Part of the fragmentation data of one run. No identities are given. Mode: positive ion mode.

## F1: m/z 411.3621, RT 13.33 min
(80.9490,9) (83.0758,9) (90.9716,10) (166.1407,14) (190.8983,10) (317.1696,9) (326.6841,9) (328.1566,9) (369.1159,12) (411.3605,100)

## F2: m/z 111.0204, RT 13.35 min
(78.9979,5) (88.0052,56) (97.0098,100) (97.0333,5) (98.0046,24) (106.0158,72) (107.0102,10) (109.0175,20) (111.0220,15)

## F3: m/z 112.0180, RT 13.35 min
(88.0039,47) (89.0020,41) (97.0097,100) (98.0080,29) (101.0074,8) (105.9972,10) (106.0150,59) (107.0127,16) (109.0205,10) (110.0164,12)

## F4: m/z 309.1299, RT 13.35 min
(80.9453,28) (82.9437,18) (172.9808,12) (192.1116,13) (240.1726,9) (240.9219,13) (267.1076,9) (285.0213,11) (287.0214,10) (309.1321,100)

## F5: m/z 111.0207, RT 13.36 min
(88.0023,32) (97.0090,100) (97.0621,4) (98.0071,21) (100.0100,8) (104.9349,5) (106.0160,81) (107.0129,8) (109.0181,22) (111.0207,13)

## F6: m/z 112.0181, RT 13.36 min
(88.0041,44) (89.0025,14) (97.0098,100) (98.0079,59) (100.0099,11) (106.0143,63) (107.0150,6) (109.0159,22) (110.0148,9) (112.0154,7)

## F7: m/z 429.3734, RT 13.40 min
(121.0695,4) (137.0949,6) (163.1111,13) (164.0844,10) (165.0908,39) (166.0953,5) (176.0858,5) (177.0885,7) (205.1211,5) (429.3710,100)

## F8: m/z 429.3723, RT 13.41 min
(90.9762,6) (135.0786,5) (163.1136,7) (165.0914,34) (166.0952,4) (171.0148,6) (175.1138,10) (247.1688,5) (260.1607,4) (429.3720,100)

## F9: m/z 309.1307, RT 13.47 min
(82.9430,22) (140.9065,10) (154.0460,13) (166.0862,15) (241.2518,12) (251.0760,10) (253.1240,8) (280.2736,8) (307.1829,9) (309.1290,100)

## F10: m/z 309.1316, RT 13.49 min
(90.9766,10) (140.9069,16) (158.9649,14) (166.0409,12) (192.0272,10) (195.0681,9) (225.1179,11) (268.1852,9) (282.8993,12) (309.1325,100)

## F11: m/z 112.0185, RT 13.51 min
(86.9170,11) (88.0052,46) (89.0008,24) (91.0241,9) (97.0095,83) (98.0084,60) (101.0067,13) (106.0157,100) (107.0127,25) (109.0208,22)

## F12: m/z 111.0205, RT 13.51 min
(83.9990,6) (88.0038,61) (97.0100,100) (98.0092,5) (99.8817,10) (102.9559,7) (106.0139,32) (109.0187,26) (111.0223,13)

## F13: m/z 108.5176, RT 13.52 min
(97.0113,31) (108.5181,100)

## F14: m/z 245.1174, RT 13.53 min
(118.9595,10) (134.0587,10) (148.1065,12) (176.8794,12) (187.1231,11) (189.0556,60) (215.0713,12) (221.0130,11) (233.9040,18) (245.1199,100)

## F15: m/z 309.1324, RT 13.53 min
(82.9434,12) (90.9760,8) (140.9011,13) (197.0713,9) (206.9989,8) (230.0914,10) (263.1426,9) (291.2019,10) (307.1878,9) (309.1313,100)

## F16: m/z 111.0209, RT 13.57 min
(79.9944,11) (88.0057,84) (89.0029,38) (93.0470,15) (97.0095,68) (98.0072,21) (100.0097,16) (106.0146,100) (109.0200,18) (111.0203,24)

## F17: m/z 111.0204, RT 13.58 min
(78.9997,8) (79.9975,6) (88.0049,45) (89.0026,8) (97.0094,100) (100.0089,9) (105.9986,14) (106.0159,73) (109.0208,38) (111.0206,14)

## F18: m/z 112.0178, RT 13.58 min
(78.9967,16) (88.0049,49) (89.0004,14) (97.0088,100) (98.0079,30) (99.0010,12) (100.0123,14) (106.0139,61) (107.0125,23) (109.0179,65)

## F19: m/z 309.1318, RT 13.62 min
(80.9388,8) (90.9764,10) (99.1099,10) (128.0842,11) (140.0696,10) (209.0792,8) (267.1100,8) (285.0016,9) (287.0710,9) (309.1327,100)

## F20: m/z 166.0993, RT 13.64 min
(78.9490,7) (96.9233,5) (123.0911,8) (124.0862,40) (125.0783,9) (148.0909,13) (149.0687,6) (150.0650,8) (156.0461,7) (166.0997,100)

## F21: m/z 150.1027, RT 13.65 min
(80.9481,38) (108.0567,27) (110.0820,20) (115.0535,28) (122.0792,23) (122.9483,20) (125.9666,21) (133.9473,23) (136.1022,21) (150.0999,100)

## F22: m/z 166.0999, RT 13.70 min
(80.9499,9) (83.0584,25) (84.0620,18) (98.1111,13) (108.0825,12) (124.0858,54) (125.0849,30) (131.9559,8) (148.0334,8) (166.0980,100)

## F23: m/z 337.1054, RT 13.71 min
(115.9568,7) (118.9696,6) (166.9782,6) (172.0863,10) (196.0125,6) (214.8730,6) (300.1177,6) (335.0004,5) (335.2164,10) (337.1064,100)

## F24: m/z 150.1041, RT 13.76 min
(80.9475,43) (108.0545,10) (108.9045,12) (109.0745,18) (126.0153,16) (150.1025,100)

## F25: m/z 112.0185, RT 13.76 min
(86.0650,10) (87.0681,12) (88.0040,25) (89.0000,23) (97.0089,100) (98.0087,32) (106.0132,53) (107.0140,23) (109.0193,28) (110.0169,13)

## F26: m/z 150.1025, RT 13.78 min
(80.9474,34) (107.9630,18) (108.0602,18) (108.9027,10) (110.0806,17) (116.0498,21) (147.0965,17) (150.1011,100)

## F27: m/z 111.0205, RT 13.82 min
(78.9978,31) (88.0045,91) (89.0026,29) (97.0099,62) (98.0100,35) (102.9513,11) (106.0165,100) (108.8698,7) (109.0152,11)

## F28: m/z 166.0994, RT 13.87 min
(80.9513,7) (83.0604,17) (107.0588,8) (123.0913,7) (124.0859,44) (125.0795,8) (126.1041,8) (141.0342,7) (148.0906,20) (166.0981,100)

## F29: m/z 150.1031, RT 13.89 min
(80.9487,15) (80.9791,5) (81.0053,8) (82.9449,8) (107.0593,8) (110.0855,6) (124.0472,7) (124.9698,8) (133.0782,6) (150.1056,100)

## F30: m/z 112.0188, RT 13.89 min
(88.0047,58) (89.0012,13) (97.0094,100) (98.0102,18) (100.0108,19) (101.0128,8) (106.0165,84) (107.0157,13) (109.0154,8) (110.0186,17)

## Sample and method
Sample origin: Citrus sinensis
Acquired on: maXis 4G
Preparation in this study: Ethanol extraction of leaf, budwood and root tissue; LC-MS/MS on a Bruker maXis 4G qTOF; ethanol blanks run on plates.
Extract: ethanol
Setting: orchard grove
Genotype: rootstock Sour Orange
Material: Roots
Disease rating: 2
Strain: Parson Brown scion
Health: Survivor
Data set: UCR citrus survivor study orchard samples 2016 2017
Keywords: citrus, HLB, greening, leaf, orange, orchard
